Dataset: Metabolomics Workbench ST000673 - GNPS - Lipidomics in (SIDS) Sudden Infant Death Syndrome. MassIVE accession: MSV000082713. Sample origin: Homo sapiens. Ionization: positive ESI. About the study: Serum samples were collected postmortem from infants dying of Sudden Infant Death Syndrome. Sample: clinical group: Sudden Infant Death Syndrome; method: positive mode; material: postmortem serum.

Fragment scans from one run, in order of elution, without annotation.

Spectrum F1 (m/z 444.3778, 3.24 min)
              peak_mz    relative abundance
===========================================
              59.0633                  24.2
              83.0884                   3.9
              88.1145                   2.1
             100.1133                  19.7
             121.1057                   2.1
             132.1383                   1.7
             133.0848                   1.7
             185.1218                   1.5
             307.2527                   1.4
             309.2109                  10.8
             310.2110                  34.0
             315.1769                   5.0
             323.2259                   4.2
             324.2262                  25.2
             345.3023                   2.0
             363.3589                   3.6
             381.3786                   4.2
             383.2538                   2.8
             384.2507                  11.7
             385.2344                   1.8
             391.3345                   3.9
             395.3184                   2.1
             399.2506                   3.6
             409.3600                   5.6
             427.2999                  10.8
             427.3438                   2.8
             427.3805                   3.2
             444.3781                 100.0

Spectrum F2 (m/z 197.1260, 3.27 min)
              peak_mz    relative abundance
===========================================
              80.9494                   6.0
              91.0537                   2.1
              95.0632                   6.5
              96.0469                   2.2
             112.0510                   4.7
             113.0359                  95.7
             114.9507                  13.1
             127.0881                   5.0
             137.1115                  10.4
             154.9891                  11.1
             155.0850                  19.4
             155.9842                  16.7
             169.9007                   8.7
             179.1511                  11.9
             197.1268                 100.0

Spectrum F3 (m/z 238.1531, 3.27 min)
              peak_mz    relative abundance
===========================================
              84.0823                  29.3
              88.1139                  15.7
              98.9694                   1.3
              99.9800                   7.7
             109.1042                   1.3
             111.0794                   5.4
             112.0495                  10.2
             115.0408                   5.5
             136.0492                   3.0
             137.0379                   4.5
             137.0734                   6.0
             151.0868                  11.1
             154.0980                  12.0
             155.0770                   8.0
             155.1209                   8.0
             193.1640                   7.2
             196.1191                  19.9
             196.1407                  21.7
             196.9150                   7.2
             220.1482                   1.9
             221.1496                  27.4
             238.1569                 100.0

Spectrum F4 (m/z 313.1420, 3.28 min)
              peak_mz    relative abundance
===========================================
              91.0554                  55.1
             121.0267                   3.0
             149.0228                 100.0
             205.0854                  30.0
             226.1570                   3.1
             271.9402                   2.3
             296.1940                   8.9
             313.1401                  54.9

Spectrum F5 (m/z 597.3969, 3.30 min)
              peak_mz    relative abundance
===========================================
             203.1399                   5.0
             219.1723                 100.0
             281.2494                   2.2
             319.2189                   7.6
             524.2984                   3.0
             544.4874                   5.5
             562.4812                   9.1
             580.3782                   4.3
             597.4014                  61.7

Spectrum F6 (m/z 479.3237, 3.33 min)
              peak_mz    relative abundance
===========================================
              59.0635                  12.5
              88.0785                   3.6
              88.1138                 100.0
              89.1167                  24.7
             419.3029                   3.1
             443.3798                   3.5
             461.4142                   2.5
             479.3285                  48.9

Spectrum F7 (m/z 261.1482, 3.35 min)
              peak_mz    relative abundance
===========================================
              98.9749                 100.0
              99.0176                   4.9
              99.9802                  34.1
             113.0600                  10.5
             140.0025                  11.7
             141.0075                  11.8
             158.9964                  32.1
             159.0246                   6.2
             159.0362                   9.4
             159.9908                   6.3
             160.0015                  33.6
             200.0207                   7.0
             201.0120                   7.0
             201.0260                  14.0
             201.0347                   3.5
             201.0631                   3.5
             203.0261                  14.1
             220.0319                  14.7

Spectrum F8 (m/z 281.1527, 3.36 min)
              peak_mz    relative abundance
===========================================
              84.0826                   3.5
             127.0888                   6.4
             138.0213                   2.1
             149.0274                   2.8
             151.0309                   1.9
             154.0914                   3.4
             158.9979                   3.7
             161.0118                   2.3
             170.0919                   0.6
             180.0797                   1.2
             194.9225                   1.9
             197.1033                   4.5
             198.0792                   3.2
             198.8955                   0.6
             202.0494                   2.6
             203.0473                   1.9
             205.0958                   0.6
             239.1480                  12.6
             239.1916                   2.1
             251.1048                  23.5
             263.1815                   2.9
             265.1201                   9.5
             266.1298                   5.9
             281.1536                 100.0

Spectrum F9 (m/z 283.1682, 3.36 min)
              peak_mz    relative abundance
===========================================
              55.0578                   1.5
              57.0727                   4.4
              77.0412                   7.7
              84.0857                   1.8
              96.9529                   3.4
              98.0348                   2.9
             112.0731                   2.1
             114.9616                  32.4
             121.0645                  24.0
             147.0743                   1.8
             147.1193                   2.4
             171.0242                  18.6
             173.1288                   5.2
             175.1056                   7.8
             175.1216                   5.2
             182.0530                   2.6
             198.1339                   4.1
             223.1060                   5.9
             223.1346                   4.4
             224.1144                   2.9
             227.0802                   1.5
             227.0924                   7.4
             227.1075                  10.1
             239.1046                  12.9
             241.1153                   3.0
             253.1122                   1.6
             267.1322                   3.2
             283.1650                 100.0

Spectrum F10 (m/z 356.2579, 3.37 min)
              peak_mz    relative abundance
===========================================
              57.0723                   9.2
              74.0971                   4.2
              75.0268                   5.0
              75.0337                   2.1
              88.1131                   5.9
              92.0532                   3.0
             121.0633                  12.5
             149.0907                   4.6
             165.0893                   2.7
             175.1153                   7.3
             177.1252                   6.1
             225.0908                   8.5
             227.1056                  19.0
             227.1262                  11.0
             233.1577                   3.8
             239.1104                   4.8
             241.1250                   3.9
             249.1805                   2.6
             267.1369                  14.1
             281.1545                  73.5
             282.2707                   2.8
             283.1681                 100.0
             297.1513                   2.9
             297.2838                   3.2
             308.2958                  22.7
             339.2282                  36.7
             339.2606                   3.8
             339.3256                  26.1

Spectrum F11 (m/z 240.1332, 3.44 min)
              peak_mz    relative abundance
===========================================
              59.0554                   2.4
              73.0326                   3.3
              73.0386                   2.0
              84.0848                   6.0
              85.0420                  21.1
              88.1148                   2.2
              98.9746                   9.7
             106.0368                   1.6
             127.0865                  52.0
             128.0318                   1.7
             139.0852                   3.6
             149.0225                   9.8
             153.0676                   3.8
             153.0929                   2.8
             153.1039                   3.8
             156.0452                   1.9
             157.1000                   2.9
             158.0143                   4.3
             164.0801                   3.9
             170.0794                   6.0
             180.9793                  10.8
             195.1233                  11.8
             198.0814                   4.3
             198.1201                   7.0
             198.9484                   4.3
             223.1146                  20.6
             223.1510                   1.1
             240.1359                 100.0

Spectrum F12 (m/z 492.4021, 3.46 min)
              peak_mz    relative abundance
===========================================
              86.0982                   6.8
             100.1131                   4.8
             101.1087                   4.5
             102.1286                 100.0
             125.0003                   7.1
             149.0231                   5.1
             163.0198                   4.8
             251.0444                   9.0
             307.1057                  16.6
             363.1748                  34.2
             419.2323                  33.4
             433.2698                  22.3
             475.2948                  59.6
             492.3990                  74.7

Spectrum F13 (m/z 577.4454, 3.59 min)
              peak_mz    relative abundance
===========================================
              59.0516                   1.8
             157.0947                   1.5
             173.1490                   2.3
             175.1265                   1.4
             231.1996                   1.6
             363.1667                   3.0
             391.3607                   3.1
             405.3709                   2.1
             413.2633                   5.1
             418.1593                   1.8
             423.3512                   1.5
             449.3586                   1.7
             494.2496                   1.7
             513.4365                   3.6
             515.2402                   1.8
             517.1935                   3.1
             517.4258                   1.3
             523.4489                   3.8
             532.2825                   1.4
             541.4532                   7.4
             559.2883                   2.3
             559.3965                   2.8
             559.4667                  16.3
             560.2982                  10.5
             560.4421                   3.7
             568.9398                   4.6
             568.9578                   1.4
             577.4453                 100.0

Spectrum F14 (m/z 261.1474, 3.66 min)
              peak_mz    relative abundance
===========================================
              88.1138                  13.0
              98.9762                 100.0
              99.9801                  24.5
             140.0025                  22.1
             141.0040                  24.7
             142.0303                   3.8
             142.0824                   7.6
             149.1018                   3.9
             158.9976                  66.9
             159.0253                   6.7
             159.0337                  24.2
             160.0018                  33.7
             160.0357                  31.0
             177.0641                   4.3
             187.0875                   6.6
             200.9612                   6.8
             201.0259                  20.4
             219.0732                   7.1
             219.1025                   2.4
             219.1244                  11.8
             220.0646                   7.1
             220.1473                   4.7
             226.1412                   4.8
             226.1550                   7.2
             226.1890                   7.2
             244.1307                   7.5
             244.1880                   2.5
             261.1503                  38.4

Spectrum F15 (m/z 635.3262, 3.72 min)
              peak_mz    relative abundance
===========================================
             163.1143                   3.2
             215.1337                   0.6
             219.1741                   6.8
             223.0513                   2.1
             241.0628                   1.0
             241.1896                   0.8
             241.1957                   0.5
             271.2055                   3.2
             279.1126                   2.0
             299.0353                   0.7
             335.1702                   0.9
             361.0969                   4.7
             406.8023                   0.6
             411.0659                   1.1
             417.1626                   0.8
             467.1420                   7.7
             523.1973                  18.9
             523.2318                   0.8
             573.1907                   3.8
             573.7740                   1.0
             575.3220                   1.5
             579.2548                  21.6
             618.1631                   2.7
             618.1857                   3.5
             635.3219                 100.0

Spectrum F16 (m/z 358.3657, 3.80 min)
              peak_mz    relative abundance
===========================================
              88.1134                   1.5
             152.0599                   1.7
             229.0415                   2.7
             256.9632                   6.4
             323.2898                   1.7
             340.3583                   4.7
             341.0930                  62.2
             341.3021                   2.3
             358.3673                 100.0

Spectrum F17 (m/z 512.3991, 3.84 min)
              peak_mz    relative abundance
===========================================
              89.0612                  15.1
             133.0860                  26.6
             177.1117                  12.1
             317.3105                   5.4
             323.3342                   7.7
             327.1998                 100.0
             333.3115                   6.6
             335.3355                  10.3
             361.3431                  10.5
             363.3278                  10.1
             379.3558                  31.1
             381.3305                  11.5
             389.3392                  10.6
             391.3381                   4.8
             391.3806                   5.4
             403.3511                   5.4
             407.3441                   4.6
             417.3316                   5.1
             421.3652                  54.0
             431.3531                   9.5
             435.3540                   6.5
             445.3581                   5.1
             449.3573                  28.9
             467.3710                  37.4
             477.3511                  19.8
             477.3930                   6.1
             495.3713                  63.1
             495.4075                   5.1

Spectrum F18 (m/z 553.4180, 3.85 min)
              peak_mz    relative abundance
===========================================
              59.0637                   8.3
             123.1209                   0.8
             177.1682                   0.5
             184.1720                   0.5
             245.2299                   0.6
             402.2753                   3.0
             429.7780                   0.8
             489.4672                   7.6
             493.2480                   9.9
             493.3562                   4.2
             517.4647                   8.2
             535.4493                   4.4
             535.4666                   1.8
             536.3457                   2.6
             553.4220                 100.0

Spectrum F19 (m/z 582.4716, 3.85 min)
              peak_mz    relative abundance
===========================================
              88.1129                 100.0
             119.0881                   5.8
             120.0916                  11.7
             302.2279                   9.3
             310.3085                   6.3
             398.8482                  10.6
             522.2275                  12.2
             529.4522                   6.8
             547.4476                  12.5
             547.4624                   8.3
             547.5813                   8.3
             565.3668                   4.2
             565.3836                   8.4
             565.4623                  28.1

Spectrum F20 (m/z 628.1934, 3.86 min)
              peak_mz    relative abundance
===========================================
              73.0499                   2.1
             207.0300                   5.7
             223.0627                  27.9
             241.0745                   2.8
             266.9990                  17.5
             281.0502                  17.2
             297.0782                  10.0
             341.0177                  19.6
             355.0684                  96.3
             371.1002                 100.0
             389.1139                   2.2
             429.0887                  18.5
             445.1180                  27.6
             593.1528                  10.0
             611.1550                   4.9
             628.1923                  63.0

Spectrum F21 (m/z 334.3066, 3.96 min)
              peak_mz    relative abundance
===========================================
             161.1337                   2.3
             167.0638                   2.4
             171.1382                   4.8
             179.1142                   1.2
             207.1373                   5.3
             232.9194                   5.6
             299.2016                   1.6
             299.2212                   9.6
             334.3060                 100.0

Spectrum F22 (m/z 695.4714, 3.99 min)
              peak_mz    relative abundance
===========================================
             163.1141                   3.0
             219.1735                 100.0
             242.1151                  10.1
             305.1611                   3.2
             383.3246                   2.7
             404.2149                   6.5
             408.2573                   3.8
             460.2766                  11.6
             460.2874                   7.0
             489.1912                   6.9
             580.5282                  66.5
             580.5478                  50.2
             622.3626                   7.0
             622.3853                   3.9
             635.1562                   3.5
             678.3580                   2.4
             678.4535                  53.5
             695.4681                  89.3

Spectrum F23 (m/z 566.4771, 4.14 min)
              peak_mz    relative abundance
===========================================
              88.1134                  16.4
             243.2096                   2.5
             247.2416                   2.1
             369.3507                 100.0
             479.3757                   4.3
             566.4706                  79.9

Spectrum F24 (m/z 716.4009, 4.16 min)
              peak_mz    relative abundance
===========================================
             119.0849                  12.6
             133.0840                   2.0
             285.1721                   5.3
             395.2289                   3.0
             411.1873                   2.0
             411.2028                   3.0
             413.2144                   7.6
             417.2201                   3.3
             417.2332                   2.5
             431.2231                  16.3
             479.2016                   2.2
             497.1870                   3.3
             539.2772                   4.0
             563.2873                  15.0
             565.2994                  25.3
             592.6952                   2.4
             617.1548                   5.8
             617.1842                   7.7
             656.2800                   3.2
             656.4050                   2.5
             699.3672                 100.0
             716.3965                  91.5

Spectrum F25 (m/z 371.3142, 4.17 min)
              peak_mz    relative abundance
===========================================
              57.0755                   6.0
              59.0635                  10.4
              59.0679                   3.2
              71.0875                   9.0
              83.0486                   2.4
              88.1172                   5.6
             101.0593                  20.1
             111.0444                  23.6
             129.0551                  66.8
             137.0537                   3.1
             147.0631                  27.9
             173.1347                   4.3
             241.1812                  23.7
             259.1934                  23.5
             310.3115                  10.5
             354.3711                   9.9
             371.3197                 100.0

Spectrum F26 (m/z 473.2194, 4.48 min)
              peak_mz    relative abundance
===========================================
             147.0193                  10.6
             147.1167                   3.2
             165.0308                   3.9
             210.9915                   3.0
             229.0008                   4.3
             305.0330                   4.0
             361.0958                   9.7
             417.1574                 100.0
             473.2198                  44.4

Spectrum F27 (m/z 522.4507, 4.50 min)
              peak_mz    relative abundance
===========================================
              88.0785                   5.8
              88.1139                  78.5
             132.1401                  40.8
             165.0957                   5.2
             209.1103                   2.8
             337.2354                   1.8
             381.3550                   3.8
             399.3583                   2.9
             416.2719                   6.0
             416.2924                   9.9
             435.3531                  14.9
             445.3628                   3.1
             460.2697                   5.2
             463.3756                   2.1
             487.3859                  11.1
             522.4448                 100.0

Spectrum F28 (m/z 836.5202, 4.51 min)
              peak_mz    relative abundance
===========================================
             184.0673                   0.8
             219.1735                   1.3
             220.1795                   0.7
             263.2247                   0.8
             280.0935                   1.5
             335.2551                   2.0
             337.2719                  28.4
             348.1908                   0.7
             385.2694                  24.8
             391.2809                   2.5
             429.3871                   1.7
             442.2007                   0.8
             488.2356                   0.6
             489.2060                   0.6
             545.2738                   1.0
             594.2432                   0.7
             618.3019                   0.9
             651.3294                   2.0
             651.5291                   2.5
             707.3527                   1.7
             707.3814                   2.7
             763.4250                   4.8
             777.4695                   2.5
             801.4808                   3.0
             801.5137                   0.9
             808.4877                   0.8
             819.5073                  19.6
             836.5234                 100.0

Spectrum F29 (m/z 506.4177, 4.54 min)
              peak_mz    relative abundance
===========================================
              88.1134                  62.6
             116.1434                   4.1
             147.0245                   8.2
             216.1468                   2.5
             223.0603                   7.6
             271.2000                   9.0
             321.0241                  30.2
             321.0417                   4.5
             335.1763                  10.8
             377.0903                  89.1
             419.2816                   6.9
             433.1528                  93.4
             446.3543                   7.1
             447.3598                   3.6
             465.3136                   7.3
             489.2177                  95.0
             506.4198                 100.0

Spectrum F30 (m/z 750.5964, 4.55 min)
              peak_mz    relative abundance
===========================================
             184.0716                   2.5
             360.3250                   4.0
             413.2653                 100.0
